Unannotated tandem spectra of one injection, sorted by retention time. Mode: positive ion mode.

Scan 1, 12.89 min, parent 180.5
high, over 30%:
162.6 180.1
mid, 5 to 30%:
104.8 105.9 121.8 122.7 124.7 134.9 137.8 148.7 162.0 163.8 180.8
low, up to 5%:
120.5 133.6 152.8 165.5

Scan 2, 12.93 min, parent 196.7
high, over 30%:
163.6
mid, 5 to 30%:
107.2 112.4 154.6 164.6 178.6 181.3 196.7
low, up to 5%:
85.8 140.7 149.6 163.0 166.6 168.6 177.7

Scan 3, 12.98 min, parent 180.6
high, over 30%:
105.0 162.7 180.8
mid, 5 to 30%:
78.8 96.7 120.5 122.3 123.0 133.8 134.8 148.2 148.9 150.6 151.7 166.6
low, up to 5%:
94.9 105.9 112.8 152.6 161.9

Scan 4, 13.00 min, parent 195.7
high, over 30%:
163.6
mid, 5 to 30%:
88.7 135.9 162.5 166.8 176.8 180.7 192.7
low, up to 5%:
106.7 181.6 183.5 193.6

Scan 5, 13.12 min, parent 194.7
high, over 30%:
162.6 166.9 176.6 179.4 180.5 194.9
mid, 5 to 30%:
85.5 124.2 132.9 148.6 150.2 151.0 158.0 159.0 161.3 174.0

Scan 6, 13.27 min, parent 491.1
high, over 30%:
266.7 291.6 378.6
mid, 5 to 30%:
262.8 343.6 364.2 395.5 396.3 401.6 455.9 458.2 462.1 473.4 480.0
low, up to 5%:
456.8

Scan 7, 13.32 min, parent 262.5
high, over 30%:
141.4 178.7 210.7 234.1 244.7 253.5
mid, 5 to 30%:
108.5 198.4 226.5

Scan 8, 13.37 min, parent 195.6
high, over 30%:
132.7 148.5 150.7 159.7 162.7 163.7 166.8 177.0 180.4 181.4 195.8
mid, 5 to 30%:
89.8 156.9 178.1 178.9

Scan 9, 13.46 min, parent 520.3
high, over 30%:
454.6 459.3 503.0
mid, 5 to 30%:
229.0 348.3 387.8 396.8 422.4 438.5 462.8 491.2 501.1
low, up to 5%:
491.8

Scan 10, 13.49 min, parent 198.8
high, over 30%:
162.6 166.6 180.8 198.9
mid, 5 to 30%:
85.8 92.7 98.6 110.7 118.5 125.9 140.0 155.2 165.8 169.9 170.9 179.5 184.6
low, up to 5%:
152.7

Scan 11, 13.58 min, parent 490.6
high, over 30%:
376.7 378.9 473.0
mid, 5 to 30%:
266.6 284.0 360.7 378.3 394.3 395.2 419.3 449.0 454.6 461.5 466.5

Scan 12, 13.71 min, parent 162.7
high, over 30%:
104.7 130.9 148.5 162.9
mid, 5 to 30%:
116.6 117.5 134.5 144.8 147.6
low, up to 5%:
106.7 128.9

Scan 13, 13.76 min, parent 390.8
high, over 30%:
148.9 166.7 278.6
mid, 5 to 30%:
260.4
low, up to 5%:
112.6 166.1 371.3

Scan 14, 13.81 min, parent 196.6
high, over 30%:
163.6
mid, 5 to 30%:
89.7 104.8 112.8 164.6 168.8 177.9 178.6 180.7 181.5 188.5
low, up to 5%:
98.8 110.6 141.1 160.8 186.3

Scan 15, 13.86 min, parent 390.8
high, over 30%:
148.9 166.7 278.6
mid, 5 to 30%:
260.4
low, up to 5%:
112.6 166.0 259.2 277.7

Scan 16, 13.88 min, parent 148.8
high, over 30%:
116.5 134.5
mid, 5 to 30%:
120.7 129.2 148.8
low, up to 5%:
101.0 102.0 105.0 129.8 130.8 138.6

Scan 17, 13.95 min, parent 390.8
high, over 30%:
148.9 166.7 278.7
mid, 5 to 30%:
260.3
low, up to 5%:
148.3 258.9 277.8

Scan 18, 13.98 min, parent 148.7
high, over 30%:
116.5 149.0
mid, 5 to 30%:
130.6 134.5
low, up to 5%:
72.7 84.9 101.6 103.7 107.0 120.6

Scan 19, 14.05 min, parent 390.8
high, over 30%:
148.9 166.6 278.6
mid, 5 to 30%:
260.4
low, up to 5%:
180.5

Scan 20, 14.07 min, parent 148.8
high, over 30%:
116.5 134.5
mid, 5 to 30%:
120.6 129.7 130.6 148.9
low, up to 5%:
92.9 114.6 133.8

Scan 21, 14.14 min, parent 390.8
high, over 30%:
148.9 166.7 278.7
mid, 5 to 30%:
260.3 278.0
low, up to 5%:
112.5

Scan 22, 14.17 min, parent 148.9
high, over 30%:
116.6 148.9
mid, 5 to 30%:
120.6 121.4 130.5 134.0 134.7
low, up to 5%:
73.8 92.6 100.2

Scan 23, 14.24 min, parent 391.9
high, over 30%:
148.9 166.6 278.6
mid, 5 to 30%:
260.0 260.6
low, up to 5%:
112.7 257.5 259.3 279.6

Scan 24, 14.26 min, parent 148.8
high, over 30%:
116.6 134.4 148.9
mid, 5 to 30%:
84.4 101.6 104.9 120.7 132.1 133.7
low, up to 5%:
72.6 85.1 103.8 129.7 130.6 132.9

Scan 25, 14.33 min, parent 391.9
high, over 30%:
148.9 166.7 278.6
mid, 5 to 30%:
259.6 260.5
low, up to 5%:
112.6

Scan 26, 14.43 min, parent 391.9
high, over 30%:
148.9 166.7 278.7
mid, 5 to 30%:
259.8 260.6 278.0
low, up to 5%:
112.5 165.6 279.6

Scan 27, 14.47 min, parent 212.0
high, over 30%:
167.4 194.8 211.6
mid, 5 to 30%:
122.7 141.5 150.1 176.4 178.8 179.5 183.9 192.9 197.4 209.8

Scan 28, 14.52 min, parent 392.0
high, over 30%:
148.9 166.7 278.7
mid, 5 to 30%:
259.7 260.4
low, up to 5%:
112.5 149.8 278.0 279.6

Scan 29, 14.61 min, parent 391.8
high, over 30%:
148.9 166.7 278.6
mid, 5 to 30%:
260.1
low, up to 5%:
112.6 149.7 259.1 260.7

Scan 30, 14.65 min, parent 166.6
high, over 30%:
119.8 148.6 151.6 152.4 166.9
mid, 5 to 30%:
74.6 84.8 106.4 121.4 124.9 130.6 133.7 134.5 163.4
low, up to 5%:
120.5 138.6 150.5 165.0

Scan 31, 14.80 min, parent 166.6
high, over 30%:
104.7 119.9 134.5 148.8 152.5
mid, 5 to 30%:
73.6 83.7 133.7 138.8 147.9 149.4 151.0 167.0
low, up to 5%:
150.1

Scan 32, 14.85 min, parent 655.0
high, over 30%:
592.7 655.3
mid, 5 to 30%:
397.0 442.2 579.8 624.3 637.0
low, up to 5%:
380.8 443.0 641.1

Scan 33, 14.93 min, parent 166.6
high, over 30%:
119.8 134.7 148.8 152.4
mid, 5 to 30%:
74.6 104.8 106.9 119.1 120.9 124.8 125.7 133.7 138.6 166.7

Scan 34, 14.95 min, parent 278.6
high, over 30%:
149.0 204.6 214.8 234.5 263.9
mid, 5 to 30%:
166.4 203.7 222.8 232.6 253.6 254.8 260.7 262.8 264.7
low, up to 5%:
96.6 190.5 249.6 270.6

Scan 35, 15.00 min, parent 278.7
high, over 30%:
149.0 166.5 204.4
mid, 5 to 30%:
203.4 206.9 217.5 218.2 222.8 231.4 234.4 242.8 249.2 250.9 263.6 278.9
low, up to 5%:
148.3 200.8 220.2 224.9 246.7

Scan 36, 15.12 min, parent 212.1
high, over 30%:
80.8 165.0 179.6 184.9 192.8 194.5 198.3 200.1 210.3
mid, 5 to 30%:
83.6 149.9 167.0 199.2 211.9

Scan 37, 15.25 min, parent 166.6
high, over 30%:
104.8 119.9 134.5 148.7 152.6
mid, 5 to 30%:
70.8 120.9 133.5 136.8 138.9 149.6 151.3 166.8

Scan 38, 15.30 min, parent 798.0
high, over 30%:
585.1 632.6 712.3 744.0 751.9 766.8 798.2
mid, 5 to 30%:
380.8 569.3 707.8 719.0 780.3

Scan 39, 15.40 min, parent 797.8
high, over 30%:
667.9 735.2 780.2
mid, 5 to 30%:
442.8 472.0 543.1 588.0 638.9 672.7 698.7 720.2 732.0 739.6 753.9 762.2
low, up to 5%:
685.0

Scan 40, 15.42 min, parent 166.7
high, over 30%:
119.7 134.5 148.8 152.5 166.9
mid, 5 to 30%:
110.2 136.5
low, up to 5%:
124.7 138.6 150.4

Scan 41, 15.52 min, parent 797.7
high, over 30%:
233.0 536.6 587.7 590.1 595.9 665.2 672.6 675.0 752.9 754.1 755.3 756.7 787.4
mid, 5 to 30%:
430.1 766.6

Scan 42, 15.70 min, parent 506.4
high, over 30%:
244.8 289.6 372.3 391.6 465.6 473.8 487.9 489.0 496.7
mid, 5 to 30%:
314.6 340.1 341.1 431.0 440.9 453.0 470.7 471.9 483.5 491.7
low, up to 5%:
449.5

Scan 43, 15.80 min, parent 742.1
high, over 30%:
238.7 477.1 498.1 577.0 620.5 628.0
mid, 5 to 30%:
414.9 483.0 583.0 592.3 593.8 713.0 742.1
low, up to 5%:
710.3

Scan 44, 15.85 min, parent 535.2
high, over 30%:
408.9 440.5 478.7 484.4 517.5 526.3 528.2
mid, 5 to 30%:
299.4 322.5 413.2 419.9 428.4 449.0 454.0 461.8 471.2 507.1 516.8 525.5 535.0
low, up to 5%:
377.7

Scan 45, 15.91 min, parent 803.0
high, over 30%:
394.9 559.3 659.9 672.4 686.2 739.1 757.0 758.5 803.0
mid, 5 to 30%:
576.9 610.5 684.0 740.3 775.9 784.4 785.2

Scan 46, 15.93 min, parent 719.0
high, over 30%:
365.1 658.4 687.8 692.1 709.4 719.2
mid, 5 to 30%:
347.3 506.2 554.3 561.0 564.1 584.3 595.3 645.6 656.8 694.4 700.3 710.7

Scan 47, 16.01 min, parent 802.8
high, over 30%:
477.0 620.2 802.4
mid, 5 to 30%:
406.1 532.8 691.5 716.7 742.0 758.7 780.8
low, up to 5%:
765.4

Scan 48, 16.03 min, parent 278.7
high, over 30%:
148.8 166.5 204.7 278.7
mid, 5 to 30%:
110.7 128.5 157.9 200.6 203.0 204.0 221.7 250.6 260.6 264.9 268.1
low, up to 5%:
235.5 246.5 265.5

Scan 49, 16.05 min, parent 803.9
high, over 30%:
413.0
mid, 5 to 30%:
494.6 660.8 686.1 751.1 774.9 787.2 803.7
low, up to 5%:
412.2 614.7 718.5 725.7 756.9 764.2 771.2 774.3

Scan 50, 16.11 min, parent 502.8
high, over 30%:
398.8 448.5 483.9
mid, 5 to 30%:
298.7 326.6 332.1 367.9 385.6 390.4 396.5 408.5 416.8 430.1 479.9 485.0 494.1
low, up to 5%:
406.4 428.9

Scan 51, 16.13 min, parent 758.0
high, over 30%:
297.9 298.6 357.3 358.5 428.8 502.7 758.0
mid, 5 to 30%:
220.9 236.3 266.7 280.8 282.5 292.7 312.1 314.7 340.6 344.1 354.1 354.7 370.3 413.2 414.8 520.4 576.4 588.1 597.1 710.7 748.8

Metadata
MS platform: LCQ Advantage
Study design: Pseudomonas aeruginosa PA14 was grown with or without the bile acid taurolithocholic acid (TLCA) to see how it alters specialized metabolism. Extracts were separated into fractions A-G and analysed by tandem MS, with media-only and media plus TLCA controls.
Preparation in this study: Culture extracts fractionated into seven fractions (A-G), each run in triplicate; LC-MS/MS on an LCQ Advantage ion trap.
Run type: medium control
Treatment: taurolithocholic acid (TLCA)
Study: Biofilm inhibitor taurolithocholic acid alters colony morphology, specialized metabolism, and virulence of Pseudomonas aeruginosa
